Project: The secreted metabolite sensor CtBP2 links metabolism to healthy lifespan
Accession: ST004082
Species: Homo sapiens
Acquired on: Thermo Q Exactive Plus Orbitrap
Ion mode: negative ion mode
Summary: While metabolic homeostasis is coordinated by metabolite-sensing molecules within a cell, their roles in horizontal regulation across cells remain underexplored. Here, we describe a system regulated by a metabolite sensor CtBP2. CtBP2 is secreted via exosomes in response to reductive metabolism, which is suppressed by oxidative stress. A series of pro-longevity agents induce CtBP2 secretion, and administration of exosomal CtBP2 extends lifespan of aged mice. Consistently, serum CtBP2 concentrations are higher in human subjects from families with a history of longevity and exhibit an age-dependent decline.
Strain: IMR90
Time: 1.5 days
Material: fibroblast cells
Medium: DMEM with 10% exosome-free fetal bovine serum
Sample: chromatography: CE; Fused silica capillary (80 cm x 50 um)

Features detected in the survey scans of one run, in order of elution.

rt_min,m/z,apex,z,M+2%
4.84,419.141,1.5e5,-,-
4.84,89.024,1.4e5,-,-
4.84,421.156,1.3e5,-,-
4.84,323.098,1.3e5,-,-
4.84,221.067,1.2e5,-,-
4.84,331.124,1.2e5,-,-
4.84,71.014,1.1e5,-,-
4.84,505.177,1.0e5,-,-
4.84,307.104,1.0e5,-,-
4.84,541.198,1.0e5,-,-
4.84,301.114,1.0e5,-,-
4.84,351.057,9.7e4,-,-
4.84,545.230,9.4e4,-,-
4.84,403.145,9.3e4,-,-
4.84,97.029,8.2e4,-,-
4.84,281.051,7.9e4,-,-
4.84,525.203,7.9e4,-,-
4.84,449.151,7.6e4,-,-
4.84,507.193,7.5e4,-,-
4.84,231.944,7.3e4,-,-
4.84,83.014,5.6e4,-,-
4.84,523.188,5.3e4,-,-
4.84,431.141,4.5e4,-,-
4.84,535.151,4.4e4,-,-
4.84,509.172,3.4e4,-,-
4.84,461.115,3.4e4,-,-
4.88,181.076,3.3e5,-,-
4.88,224.077,3.2e5,-,-
4.88,279.048,3.1e5,-,-
4.88,239.077,3.1e5,-,-
4.88,211.082,3.1e5,-,-
4.88,117.019,3.0e5,-,-
4.88,301.077,2.9e5,-,-
4.88,134.993,2.4e5,-,-
4.88,312.166,2.4e5,-,-
4.88,299.062,2.3e5,-,-
4.88,130.999,1.9e5,-,-
4.88,270.119,1.7e5,-,-
4.88,130.087,1.6e5,-,-
4.88,181.048,1.3e5,-,-
4.88,273.083,1.3e5,-,-
4.88,114.056,1.2e5,-,-
4.88,207.014,1.1e5,-,-
4.88,204.999,1.0e5,-,-
4.88,78.959,9.8e4,-,-
4.88,327.093,8.8e4,-,-
4.88,360.123,8.3e4,-,-
4.88,181.095,6.7e4,-,-
4.88,209.030,6.0e4,-,-
4.88,269.051,5.7e4,-,-
4.88,283.103,4.9e4,-,-
4.88,385.098,4.4e4,-,-
4.88,361.099,4.0e4,-,-
4.88,272.099,2.7e4,-,-
4.89,72.993,1.0e5,-,-
4.89,286.078,6.0e4,-,-
4.89,316.088,5.9e4,-,-
4.89,359.083,4.2e4,-,-
4.89,365.036,4.2e4,-,-
4.89,178.048,3.8e4,-,-
4.89,397.062,3.0e4,-,-
4.89,353.036,2.6e4,-,-
4.89,409.062,2.3e4,-,-
4.89,441.088,2.3e4,-,-
4.89,325.041,2.3e4,-,-
4.90,99.926,2.3e5,-,-
4.91,72.993,2.4e5,-,-
4.91,115.999,2.2e5,-,-
4.91,161.009,1.8e5,-,-
4.91,132.030,1.1e5,-,-
4.91,119.035,1.1e5,-,-
4.91,102.020,1.1e5,-,-
4.91,130.015,1.0e5,-,-
4.91,72.009,8.9e4,-,-
4.91,127.999,8.8e4,-,-
4.91,118.015,8.6e4,-,-
4.91,158.009,8.4e4,-,-
4.91,188.020,8.4e4,-,-
4.91,204.015,8.3e4,-,-
4.91,146.009,8.2e4,-,-
4.91,126.020,8.1e4,-,-
4.91,114.020,7.9e4,-,-
4.91,142.014,7.8e4,-,-
4.91,160.025,7.8e4,-,-
4.91,112.004,7.3e4,-,-
4.91,142.998,7.2e4,-,-
4.91,144.030,6.9e4,-,-
4.91,176.020,6.8e4,-,-
4.91,112.999,6.7e4,-,-
4.91,100.004,6.3e4,-,-
4.91,100.988,5.8e4,-,-
4.91,220.010,5.7e4,-,-
4.91,86.025,5.5e4,-,-
4.91,156.030,5.5e4,-,-
4.91,218.031,5.5e4,-,-
4.91,246.025,5.3e4,-,-
4.91,154.999,5.2e4,-,-
4.91,231.014,5.2e4,-,-
4.91,174.004,5.0e4,-,-
4.91,192.015,4.7e4,-,-
4.91,230.031,4.7e4,-,-
4.91,262.020,4.5e4,-,-
4.91,162.041,4.5e4,-,-
4.91,268.067,4.4e4,-,-
4.91,305.015,4.3e4,-,-
4.91,335.026,4.2e4,-,-
4.91,184.025,4.0e4,-,-
4.91,154.015,3.8e4,-,-
4.91,170.009,3.7e4,-,-
4.91,292.031,3.6e4,-,-
4.91,178.036,2.9e4,-,-
4.91,347.025,2.9e4,-,-
4.91,264.036,2.5e4,-,-
4.92,175.025,3.4e5,-,-
4.92,115.040,3.2e5,-,-
4.92,145.014,2.9e5,-,-
4.92,129.019,2.8e5,-,-
4.92,191.020,2.3e5,-,-
4.92,85.029,2.3e5,-,-
4.92,131.035,2.3e5,-,-
4.92,163.025,2.2e5,-,-
4.92,115.004,2.1e5,-,-
4.92,147.030,2.0e5,-,-
4.92,99.009,2.0e5,-,-
4.92,141.019,1.9e5,-,-
4.92,205.035,1.8e5,-,-
4.92,157.014,1.8e5,-,-
4.92,127.040,1.7e5,-,-
4.92,189.040,1.7e5,-,-
4.92,173.009,1.6e5,-,-
4.92,145.051,1.5e5,-,-
4.92,99.045,1.5e5,-,-
4.92,235.046,1.4e5,-,-
4.92,97.029,1.4e5,-,-
4.92,233.030,1.4e5,-,-
4.92,319.067,1.4e5,-,-
4.92,203.020,1.3e5,-,-
4.92,125.024,1.3e5,-,-
4.92,219.051,1.3e5,-,-
4.92,187.025,1.2e5,-,-
4.92,247.046,1.2e5,-,-
4.92,217.035,1.2e5,-,-
4.92,335.062,1.2e5,-,-
4.92,305.088,1.1e5,-,-
4.92,219.015,1.1e5,-,-
4.92,201.040,1.1e5,-,-
4.92,203.056,1.1e5,-,-
4.92,305.051,1.0e5,-,-
4.92,303.072,1.0e5,-,-
4.92,73.029,9.9e4,-,-
4.92,231.051,9.7e4,-,-
4.92,245.030,9.7e4,-,-
4.92,249.062,9.4e4,-,-
4.92,275.041,9.4e4,-,-
4.92,155.035,9.3e4,-,-
4.92,277.056,9.2e4,-,-
4.92,249.025,9.1e4,-,-
4.92,173.045,9.0e4,-,-
4.92,289.056,9.0e4,-,-
4.92,229.035,8.8e4,-,-
4.92,174.041,8.7e4,-,-
4.92,273.062,8.7e4,-,-
4.92,83.014,8.5e4,-,-
4.92,279.036,8.5e4,-,-
4.92,215.056,8.5e4,-,-
4.92,291.072,8.3e4,-,-
4.92,321.046,8.2e4,-,-
4.92,351.057,8.2e4,-,-
4.92,259.046,8.1e4,-,-
4.92,127.004,8.1e4,-,-
4.92,111.009,8.1e4,-,-
4.92,291.036,8.0e4,-,-
4.92,148.025,8.0e4,-,-
4.92,189.004,7.8e4,-,-
4.92,139.040,7.8e4,-,-
4.92,171.030,7.8e4,-,-
4.92,261.061,7.8e4,-,-
4.92,293.051,7.7e4,-,-
4.92,167.035,7.7e4,-,-
4.92,185.045,7.6e4,-,-
4.92,199.025,7.5e4,-,-
4.92,261.025,7.5e4,-,-
4.92,277.020,7.5e4,-,-
4.92,215.020,7.4e4,-,-
4.92,317.051,7.2e4,-,-
4.92,301.056,7.2e4,-,-
4.92,287.077,7.2e4,-,-
4.92,287.041,7.0e4,-,-
4.92,172.025,6.9e4,-,-
4.92,157.051,6.9e4,-,-
4.92,213.040,6.9e4,-,-
4.92,233.067,6.8e4,-,-
4.92,243.051,6.8e4,-,-
4.92,111.045,6.7e4,-,-
4.92,190.036,6.6e4,-,-
4.92,323.062,6.6e4,-,-
4.92,169.014,6.5e4,-,-
4.92,109.029,6.4e4,-,-
4.92,275.077,6.3e4,-,-
4.92,204.051,6.3e4,-,-
4.92,169.051,6.2e4,-,-
4.92,206.031,6.1e4,-,-
4.92,289.093,6.1e4,-,-
4.92,307.030,6.1e4,-,-
4.92,187.061,6.0e4,-,-
4.92,98.025,6.0e4,-,-
4.92,349.041,5.9e4,-,-
4.92,248.041,5.9e4,-,-
4.92,245.067,5.9e4,-,-
4.92,197.045,5.8e4,-,-
4.92,128.035,5.8e4,-,-
4.92,183.030,5.7e4,-,-
4.92,319.031,5.7e4,-,-
4.92,208.046,5.7e4,-,-
4.92,349.078,5.6e4,-,-
4.92,303.036,5.6e4,-,-
4.92,271.046,5.5e4,-,-
4.92,153.019,5.4e4,-,-
4.92,158.046,5.3e4,-,-
4.92,185.009,5.2e4,-,-
4.92,257.067,5.0e4,-,-
4.92,201.004,5.0e4,-,-
4.92,234.025,5.0e4,-,-
4.92,273.025,4.9e4,-,-
4.92,140.035,4.7e4,-,-
4.92,347.062,4.7e4,-,-
4.92,151.040,4.6e4,-,-
4.92,192.051,4.6e4,-,-
4.92,363.057,4.6e4,-,-
4.92,263.077,4.6e4,-,-
4.92,123.045,4.5e4,-,-
4.92,199.061,4.4e4,-,-
4.92,232.046,4.4e4,-,-
4.92,116.035,4.4e4,-,-
4.92,227.056,4.3e4,-,-
4.92,243.014,4.3e4,-,-
4.92,217.072,4.3e4,-,-
4.92,285.062,4.2e4,-,-
4.92,361.077,4.2e4,-,-
4.92,200.020,4.2e4,-,-
4.92,379.052,4.1e4,-,-
4.92,202.036,4.1e4,-,-
4.92,220.046,4.1e4,-,-
4.92,276.036,4.1e4,-,-
4.92,274.057,4.1e4,-,-
4.92,139.004,4.1e4,-,-
4.92,267.036,4.1e4,-,-
4.92,241.035,4.1e4,-,-
4.92,361.041,4.1e4,-,-
4.92,141.056,4.0e4,-,-
4.92,216.051,4.0e4,-,-
4.92,315.036,4.0e4,-,-
4.92,331.031,4.0e4,-,-
4.92,333.083,3.9e4,-,-
4.92,259.082,3.8e4,-,-
4.92,259.009,3.8e4,-,-
4.92,299.041,3.7e4,-,-
4.92,137.024,3.7e4,-,-
4.92,290.052,3.7e4,-,-
4.92,214.036,3.6e4,-,-
4.92,262.057,3.6e4,-,-
4.92,278.052,3.6e4,-,-
4.92,345.046,3.6e4,-,-
4.92,110.025,3.5e4,-,-
4.92,206.067,3.5e4,-,-
4.92,250.057,3.5e4,-,-
4.92,320.062,3.4e4,-,-
4.92,95.014,3.2e4,-,-
4.92,332.062,3.2e4,-,-
4.92,162.053,3.2e4,-,-
4.92,288.073,3.0e4,-,-
4.92,247.082,3.0e4,-,-
4.92,225.040,2.8e4,-,-
4.92,266.052,2.8e4,-,-
4.92,317.015,2.8e4,-,-
4.92,373.041,2.7e4,-,-
4.92,179.035,2.7e4,-,-
4.92,112.040,2.7e4,-,-
4.92,246.062,2.6e4,-,-
4.92,334.042,2.6e4,-,-
4.92,222.025,2.6e4,-,-
4.92,236.041,2.6e4,-,-
4.92,336.057,2.5e4,-,-
4.92,294.047,2.4e4,-,-
4.92,301.020,2.4e4,-,-
4.92,278.999,2.4e4,-,-
4.92,421.062,2.3e4,-,-
4.92,176.056,2.1e4,-,-
4.92,96.960,1.6e5,-,-
4.92,337.078,1.1e5,-,-
4.92,321.083,1.1e5,-,-
4.92,377.073,4.1e4,-,-
4.92,121.030,3.8e4,-,-
4.92,381.067,3.7e4,-,-
4.92,363.093,3.1e4,-,-
4.92,123.009,2.5e4,-,-
4.92,165.019,2.4e4,-,-
4.93,252.072,3.2e4,-,-
4.94,135.030,2.9e5,-,-
4.94,179.056,2.5e5,-,-
4.94,223.046,2.5e5,-,-
4.94,207.051,1.9e5,-,-
4.94,355.088,8.4e4,-,-
4.94,295.067,7.2e4,-,-
4.94,281.051,5.9e4,-,-
4.94,427.109,2.7e4,-,-
4.94,393.031,2.6e4,-,-
4.94,285.025,1.6e4,-,-
4.95,359.119,2.7e5,-,-
4.95,195.051,2.6e5,-,-
4.95,165.040,1.9e5,-,-
4.95,317.109,1.8e5,-,-
4.95,209.067,1.7e5,-,-
4.95,343.124,1.6e5,1,-
4.95,407.140,1.6e5,-,-
4.95,253.056,1.6e5,-,-
4.95,237.062,1.5e5,-,-
4.95,405.125,1.3e5,-,-
4.95,357.104,1.2e5,-,-
4.95,239.077,1.2e5,-,-
4.95,341.109,1.2e5,-,-
4.95,375.114,1.1e5,-,-
4.95,191.056,1.1e5,-,-
4.95,267.072,1.1e5,-,-
4.95,284.099,1.0e5,-,-
4.95,297.083,8.0e4,-,-
4.95,149.045,7.9e4,-,-
4.95,331.124,7.8e4,-,-
4.95,345.140,7.8e4,-,-
4.95,325.114,7.8e4,-,-
4.95,373.098,7.5e4,-,-
4.95,387.114,7.3e4,-,-
4.95,403.109,6.8e4,-,-
4.95,311.062,6.0e4,-,-
4.95,223.082,5.9e4,-,-
4.95,251.077,5.6e4,-,-
4.95,311.098,5.5e4,-,-
4.95,281.088,5.5e4,-,-
4.95,353.109,5.3e4,-,-
4.95,371.119,5.1e4,-,-
4.95,385.099,4.0e4,-,-
4.95,431.140,3.9e4,-,-
4.95,415.109,3.2e4,-,-
4.95,401.093,3.1e4,-,-
4.95,429.125,3.0e4,-,-
4.95,383.119,3.0e4,-,-
4.95,443.104,2.5e4,-,-
4.96,211.082,3.1e5,-,-
4.96,271.103,2.4e5,-,-
4.96,244.067,2.4e5,-,-
4.96,273.083,1.9e5,-,-
4.96,269.088,1.6e5,-,-
4.96,315.093,1.3e5,-,-
4.96,299.098,1.1e5,-,-
4.96,389.130,1.1e5,-,-
4.96,301.114,9.9e4,-,-
4.96,347.119,9.1e4,-,-
4.96,345.103,9.0e4,-,-
4.96,391.145,9.0e4,-,-
4.96,377.130,8.2e4,-,-
4.96,300.093,8.1e4,-,-
4.96,313.077,7.9e4,-,-
4.96,329.109,7.8e4,-,-
4.96,327.093,7.7e4,-,-
4.96,373.135,7.1e4,-,-
4.96,209.030,6.5e4,-,-
4.96,303.093,6.3e4,-,-
4.96,417.125,6.2e4,-,-
4.96,419.140,5.7e4,-,-
4.96,283.103,4.7e4,-,-
4.96,253.093,4.6e4,-,-
4.96,313.114,3.7e4,-,-
4.96,239.041,3.5e4,-,-
4.96,505.177,3.1e4,-,-
4.97,296.135,2.0e5,-,-
4.97,545.229,1.4e5,-,-
4.97,179.020,1.2e5,-,-
4.97,343.088,6.8e4,-,-
4.97,265.020,5.1e4,-,-
4.97,295.030,4.7e4,-,-
4.97,359.083,4.2e4,-,-
4.97,186.988,3.2e4,-,-
4.97,220.994,2.0e4,-,-
4.98,224.077,3.4e5,-,-
4.98,385.161,3.2e5,1,-
4.98,149.009,2.9e5,-,-
4.98,290.091,1.9e5,-,-
4.98,177.004,9.4e4,-,-
4.98,247.009,9.3e4,-,-
4.98,331.088,7.2e4,-,-
4.98,503.179,6.3e4,-,-
4.98,237.025,5.8e4,-,-
4.98,323.025,5.2e4,-,-
4.98,232.994,4.7e4,-,-
4.98,263.004,4.6e4,-,-
4.98,251.004,4.1e4,-,-
4.98,192.999,3.6e4,-,-
4.98,71.908,2.5e4,-,-
4.98,165.004,1.7e4,-,-
4.98,301.077,3.3e5,-,-
